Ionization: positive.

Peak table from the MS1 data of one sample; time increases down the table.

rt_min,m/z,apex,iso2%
9.64,567.4998,2.7e4,-
9.64,760.6319,2.6e4,-
9.64,501.5054,2.4e4,-
9.67,737.6448,1.6e5,-
9.67,1043.7816,9.5e4,27
9.67,431.3870,8.3e4,-
9.67,555.5840,6.4e4,-
9.67,409.3852,6.1e4,-
9.67,740.5286,5.3e4,-
9.67,427.3952,4.1e4,-
9.67,542.5041,3.7e4,-
9.67,1119.8457,3.5e4,-
9.67,720.6398,2.7e4,-
9.67,536.4722,2.4e4,-
9.70,666.6422,1.3e5,-
9.70,465.3965,6.1e4,-
9.70,409.3387,5.8e4,-
9.70,840.5655,5.8e4,-
9.70,851.5694,5.1e4,-
9.70,426.4330,3.7e4,-
9.70,533.4935,3.4e4,-
9.70,804.5770,3.2e4,-
9.70,467.4964,2.5e4,-
9.72,688.4951,1.6e5,-
9.72,603.5378,1.2e5,-
9.72,810.5538,1.1e5,28
9.72,437.3650,8.7e4,-
9.72,566.5535,5.3e4,-
9.72,792.5441,5.0e4,-
9.72,708.5779,4.5e4,-
9.72,730.5410,4.3e4,-
9.72,752.5270,3.9e4,-
9.72,539.3012,3.8e4,-
9.72,895.7646,3.3e4,-
9.72,663.5712,3.2e4,-
9.72,816.5958,3.0e4,-
9.72,667.5695,2.7e4,-
9.72,610.5491,2.6e4,-
9.72,901.5946,2.6e4,-
9.72,776.5661,2.6e4,-
9.72,596.5234,2.3e4,-
9.72,815.5944,2.3e4,-
9.72,648.5551,2.3e4,-
9.75,1219.8293,1.1e5,35
9.75,490.4652,8.5e4,-
9.75,682.5659,8.3e4,27
9.75,848.6212,7.2e4,21
9.75,806.6526,6.9e4,-
9.75,755.6053,6.2e4,-
9.75,678.6439,6.0e4,-
9.75,1021.4271,5.8e4,-
9.75,770.5736,5.1e4,-
9.75,729.5205,5.0e4,-
9.75,728.5267,4.6e4,-
9.75,754.5831,4.3e4,-
9.75,616.5342,3.5e4,-
9.75,758.6261,3.2e4,-
9.75,737.5916,2.9e4,-
9.75,779.5918,2.7e4,-
9.75,588.5374,2.6e4,-
9.75,675.5849,2.6e4,-
9.75,631.5531,2.4e4,-
9.78,551.5086,1.6e5,-
9.78,1075.7501,1.3e5,28
9.78,549.4916,1.1e5,-
9.78,650.5160,9.8e4,17
9.78,877.5849,8.5e4,25
9.78,690.5108,8.5e4,-
9.78,449.2689,8.4e4,-
9.78,715.5304,6.7e4,-
9.78,565.3167,6.2e4,-
9.78,617.5208,5.2e4,-
9.78,425.3805,5.0e4,-
9.78,794.5753,4.1e4,-
9.78,851.6171,3.6e4,-
9.78,512.5070,3.4e4,-
9.78,717.5695,3.2e4,-
9.78,778.5810,3.1e4,-
9.78,407.3697,2.8e4,-
9.78,917.5774,2.4e4,-
9.78,581.5336,2.3e4,-
9.81,791.5918,1.7e5,-
9.81,556.5981,1.7e5,-
9.81,556.6299,8.2e4,-
9.81,614.5862,6.8e4,-
9.81,705.6682,6.3e4,-
9.81,755.5240,5.4e4,-
9.81,475.2848,5.0e4,-
9.81,705.7033,4.6e4,-
9.81,629.5542,4.5e4,-
9.81,561.5264,4.4e4,-
9.81,743.5893,3.8e4,-
9.81,630.5543,3.6e4,-
9.81,752.5627,3.3e4,-
9.81,639.5217,3.2e4,54
9.81,165.0915,2.8e4,-
9.81,478.5007,2.8e4,-
9.81,753.5664,2.8e4,-
9.83,766.5779,1.0e5,-
9.83,550.5218,8.4e4,-
